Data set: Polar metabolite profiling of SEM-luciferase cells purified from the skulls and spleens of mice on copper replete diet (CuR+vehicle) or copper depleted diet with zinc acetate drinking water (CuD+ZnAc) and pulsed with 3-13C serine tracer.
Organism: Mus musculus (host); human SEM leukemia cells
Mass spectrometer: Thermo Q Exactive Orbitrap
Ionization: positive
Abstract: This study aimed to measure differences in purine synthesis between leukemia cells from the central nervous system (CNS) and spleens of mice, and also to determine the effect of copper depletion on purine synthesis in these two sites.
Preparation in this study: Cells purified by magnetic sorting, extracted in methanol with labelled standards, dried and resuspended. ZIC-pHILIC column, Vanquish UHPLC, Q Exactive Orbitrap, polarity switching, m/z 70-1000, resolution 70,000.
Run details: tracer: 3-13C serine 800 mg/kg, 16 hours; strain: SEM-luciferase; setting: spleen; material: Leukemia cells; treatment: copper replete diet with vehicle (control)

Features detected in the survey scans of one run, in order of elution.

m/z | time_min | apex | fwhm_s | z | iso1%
219.054 | 12.13 | 9.0e4 | 119 | - | -
283.069 | 12.13 | 8.4e4 | 54 | - | -
152.106 | 12.13 | 6.1e4 | 15 | - | -
433.014 | 12.13 | 6.0e4 | 8 | - | -
180.086 | 12.15 | 3.7e5 | 82 | - | -
505.942 | 12.15 | 1.8e5 | 12 | - | -
546.954 | 12.15 | 9.8e4 | 13 | - | -
463.045 | 12.15 | 8.6e4 | 20 | - | -
409.037 | 12.15 | 7.2e4 | 8 | - | -
212.126 | 12.15 | 6.8e4 | 28 | - | -
204.085 | 12.15 | 6.7e4 | 28 | - | -
459.389 | 12.15 | 5.9e4 | 18 | - | -
214.105 | 12.15 | 5.8e4 | 11 | - | -
267.076 | 12.15 | 5.8e4 | 21 | - | -
188.091 | 12.15 | 5.4e4 | 15 | - | -
505.925 | 12.17 | 2.7e5 | 18 | - | -
119.085 | 12.17 | 1.9e5 | 20 | - | -
480.069 | 12.17 | 1.4e5 | 19 | - | -
218.984 | 12.17 | 1.3e5 | 15 | - | -
200.091 | 12.17 | 6.9e4 | 37 | - | -
174.997 | 12.17 | 6.7e4 | 21 | - | -
163.147 | 12.17 | 6.4e4 | 32 | - | -
202.143 | 12.17 | 6.3e4 | 15 | - | -
220.130 | 12.17 | 5.8e4 | 8 | - | -
283.948 | 12.17 | 5.8e4 | 19 | - | -
191.142 | 12.17 | 5.6e4 | 19 | - | -
457.295 | 12.21 | 1.5e5 | 61 | - | -
621.159 | 12.21 | 1.1e5 | 36 | 2 | 78
404.003 | 12.21 | 7.4e4 | 29 | - | -
152.034 | 12.21 | 5.9e4 | 47 | - | -
155.081 | 12.21 | 5.4e4 | 20 | - | -
306.081 | 12.23 | 2.9e5 | 12 | - | -
464.053 | 12.23 | 2.7e5 | 13 | 1 | 27
187.199 | 12.23 | 5.6e4 | 14 | - | -
126.066 | 12.23 | 5.3e4 | 22 | - | -
328.061 | 12.25 | 1.9e5 | 14 | - | -
621.285 | 12.25 | 1.3e5 | 37 | - | -
260.178 | 12.25 | 6.4e4 | 86 | - | -
305.130 | 12.25 | 6.3e4 | 9 | - | -
407.021 | 12.27 | 4.9e5 | 18 | 1 | 16
